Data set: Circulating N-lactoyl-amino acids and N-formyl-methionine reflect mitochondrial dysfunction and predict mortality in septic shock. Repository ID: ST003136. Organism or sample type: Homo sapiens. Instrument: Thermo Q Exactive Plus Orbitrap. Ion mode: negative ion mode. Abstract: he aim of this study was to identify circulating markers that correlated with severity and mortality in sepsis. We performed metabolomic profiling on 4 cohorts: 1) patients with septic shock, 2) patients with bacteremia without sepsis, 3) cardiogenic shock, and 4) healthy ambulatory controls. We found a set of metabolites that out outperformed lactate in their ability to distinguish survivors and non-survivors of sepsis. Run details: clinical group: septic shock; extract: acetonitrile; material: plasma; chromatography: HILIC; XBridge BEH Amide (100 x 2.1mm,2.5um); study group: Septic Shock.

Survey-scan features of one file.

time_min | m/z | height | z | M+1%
5.34 | 529.168 | 3.1e5 | - | -
5.34 | 293.088 | 8.7e4 | - | -
5.34 | 137.024 | 7.8e4 | - | -
5.36 | 215.093 | 1.2e6 | - | -
5.36 | 159.077 | 5.3e5 | - | -
5.36 | 88.041 | 5.2e5 | - | -
5.36 | 389.130 | 5.0e5 | - | -
5.36 | 329.109 | 4.4e5 | - | -
5.36 | 160.062 | 3.7e5 | - | -
5.36 | 157.062 | 3.6e5 | - | -
5.36 | 359.099 | 3.2e5 | - | -
5.36 | 431.141 | 2.1e5 | - | -
5.36 | 99.007 | 2.0e5 | - | -
5.36 | 219.051 | 1.6e5 | - | -
5.36 | 383.120 | 1.2e5 | - | -
5.36 | 92.026 | 7.2e4 | - | -
5.38 | 394.135 | 5.0e5 | - | -
5.38 | 379.146 | 2.7e5 | - | -
5.38 | 175.072 | 1.3e5 | - | -
5.40 | 83.025 | 1.2e6 | 1 | 4
5.40 | 94.981 | 1.4e5 | - | -
5.40 | 323.118 | 1.2e5 | - | -
5.40 | 160.949 | 1.2e5 | - | -
5.40 | 95.986 | 9.2e4 | - | -
5.40 | 448.846 | 8.5e4 | - | -
5.40 | 394.859 | 7.9e4 | - | -
5.40 | 254.891 | 7.8e4 | - | -
5.40 | 196.983 | 5.8e4 | - | -
5.40 | 492.837 | 5.5e4 | - | -
5.42 | 269.088 | 9.1e5 | - | -
5.42 | 217.108 | 5.9e5 | - | -
5.42 | 127.040 | 5.9e5 | - | -
5.42 | 288.193 | 2.2e5 | - | -
5.42 | 255.064 | 1.1e5 | - | -
5.42 | 296.883 | 7.5e4 | - | -
5.42 | 109.029 | 6.4e4 | - | -
5.44 | 337.054 | 4.6e5 | 1 | 12
5.44 | 289.033 | 4.5e5 | - | -
5.44 | 171.066 | 2.6e5 | - | -
5.44 | 343.074 | 2.6e5 | - | -
